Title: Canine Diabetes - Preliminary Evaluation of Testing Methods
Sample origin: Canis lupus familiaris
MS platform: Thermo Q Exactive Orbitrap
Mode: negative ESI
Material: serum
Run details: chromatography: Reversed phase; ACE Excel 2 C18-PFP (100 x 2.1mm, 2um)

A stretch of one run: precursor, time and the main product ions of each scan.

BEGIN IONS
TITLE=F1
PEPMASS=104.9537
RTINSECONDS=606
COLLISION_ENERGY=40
61.352 86
62.144 83
72.122 100
END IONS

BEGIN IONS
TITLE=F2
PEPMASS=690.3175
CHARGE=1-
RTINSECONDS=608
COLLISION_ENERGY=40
92.083 11
124.008 10
174.095 8
290.713 11
403.038 8
514.286 100
690.318 18
END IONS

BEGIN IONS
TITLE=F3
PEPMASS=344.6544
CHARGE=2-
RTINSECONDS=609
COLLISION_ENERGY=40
59.542 68
75.009 88
79.957 100
211.684 70
331.410 62
336.033 79
344.655 82
404.535 73
END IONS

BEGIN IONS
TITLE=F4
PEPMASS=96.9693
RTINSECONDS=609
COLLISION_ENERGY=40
78.959 100
96.969 17
END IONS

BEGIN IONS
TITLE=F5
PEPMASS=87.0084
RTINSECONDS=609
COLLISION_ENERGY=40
65.647 6
74.666 6
79.883 6
80.601 6
87.008 100
END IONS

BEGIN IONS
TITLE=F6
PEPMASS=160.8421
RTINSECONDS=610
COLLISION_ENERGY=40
59.013 11
69.950 5
71.013 7
73.029 12
85.029 10
92.084 9
104.986 7
120.020 5
132.981 7
133.044 5
134.036 4
160.842 100
END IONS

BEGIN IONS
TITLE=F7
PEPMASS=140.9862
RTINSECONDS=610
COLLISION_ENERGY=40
82.954 4
83.024 3
96.053 3
97.060 100
END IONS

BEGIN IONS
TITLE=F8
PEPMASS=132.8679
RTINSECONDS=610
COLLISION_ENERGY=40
70.005 2
78.959 2
86.045 2
96.969 3
113.851 2
132.868 100
END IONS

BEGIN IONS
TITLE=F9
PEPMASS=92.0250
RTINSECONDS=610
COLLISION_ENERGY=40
65.014 100
92.025 47
END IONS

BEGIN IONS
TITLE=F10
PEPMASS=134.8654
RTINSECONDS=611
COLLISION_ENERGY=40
65.014 4
90.115 2
92.081 4
92.087 4
102.076 2
134.866 100
END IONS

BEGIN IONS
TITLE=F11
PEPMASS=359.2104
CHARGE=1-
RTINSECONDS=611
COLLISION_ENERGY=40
60.629 85
68.498 100
89.489 93
106.382 84
148.299 82
160.518 82
274.397 100
END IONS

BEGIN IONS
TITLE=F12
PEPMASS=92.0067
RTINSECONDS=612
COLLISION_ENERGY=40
65.014 100
END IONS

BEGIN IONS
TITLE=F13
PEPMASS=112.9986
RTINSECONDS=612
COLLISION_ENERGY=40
68.995 100
END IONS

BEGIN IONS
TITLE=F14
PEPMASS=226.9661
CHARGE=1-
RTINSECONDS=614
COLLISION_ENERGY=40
56.009 20
68.088 19
78.959 62
92.082 41
92.087 23
102.988 26
113.098 21
130.984 100
136.932 43
159.103 68
170.208 21
END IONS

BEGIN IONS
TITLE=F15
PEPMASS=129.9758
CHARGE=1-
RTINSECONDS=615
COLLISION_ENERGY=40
61.988 100
65.014 4
END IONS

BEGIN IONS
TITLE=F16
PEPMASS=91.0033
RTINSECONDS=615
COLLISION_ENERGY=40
62.943 40
63.022 41
65.014 100
END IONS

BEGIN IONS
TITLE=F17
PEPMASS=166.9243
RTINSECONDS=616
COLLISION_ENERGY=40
82.041 7
110.129 6
110.934 26
138.930 100
END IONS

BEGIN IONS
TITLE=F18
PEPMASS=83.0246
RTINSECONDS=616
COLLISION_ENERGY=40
68.001 2
83.025 100
END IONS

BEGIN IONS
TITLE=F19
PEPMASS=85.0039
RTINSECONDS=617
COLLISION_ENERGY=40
57.993 4
85.004 100
END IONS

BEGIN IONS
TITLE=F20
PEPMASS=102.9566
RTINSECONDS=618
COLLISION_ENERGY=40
51.152 7
57.581 8
59.013 100
73.453 7
74.842 7
74.961 35
76.539 7
END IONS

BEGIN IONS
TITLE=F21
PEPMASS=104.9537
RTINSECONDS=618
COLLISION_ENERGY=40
53.375 44
63.289 43
76.959 48
92.083 100
END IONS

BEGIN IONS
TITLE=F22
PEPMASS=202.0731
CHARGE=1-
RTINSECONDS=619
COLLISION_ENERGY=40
52.946 40
85.888 40
92.082 100
92.087 44
END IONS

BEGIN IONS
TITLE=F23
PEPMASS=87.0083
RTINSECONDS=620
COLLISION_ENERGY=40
57.133 6
73.205 6
87.008 100
END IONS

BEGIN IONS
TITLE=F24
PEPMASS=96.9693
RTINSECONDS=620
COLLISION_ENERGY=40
78.959 100
96.969 16
END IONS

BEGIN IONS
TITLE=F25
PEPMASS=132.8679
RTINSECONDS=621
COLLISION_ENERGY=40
54.074 2
54.957 2
65.014 2
78.958 2
91.030 2
92.081 3
92.087 3
96.969 4
106.041 2
132.868 100
END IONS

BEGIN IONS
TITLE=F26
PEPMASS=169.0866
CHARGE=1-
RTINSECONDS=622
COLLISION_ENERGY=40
61.988 12
75.035 12
92.086 100
153.008 13
END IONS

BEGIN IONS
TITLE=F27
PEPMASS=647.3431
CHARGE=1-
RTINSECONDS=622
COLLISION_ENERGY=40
61.987 60
80.033 51
90.858 57
115.883 51
141.041 63
153.982 82
231.982 74
292.044 60
311.356 58
647.339 100
END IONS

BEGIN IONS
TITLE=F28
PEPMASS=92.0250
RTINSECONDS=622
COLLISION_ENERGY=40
65.014 100
92.025 49
END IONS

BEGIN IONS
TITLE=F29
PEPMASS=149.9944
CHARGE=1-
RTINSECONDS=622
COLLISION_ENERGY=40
81.046 84
82.963 74
83.025 100
92.087 75
104.110 78
123.056 81
END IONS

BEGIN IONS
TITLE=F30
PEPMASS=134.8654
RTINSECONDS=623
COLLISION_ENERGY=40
62.917 1
65.014 3
92.085 2
134.866 100
END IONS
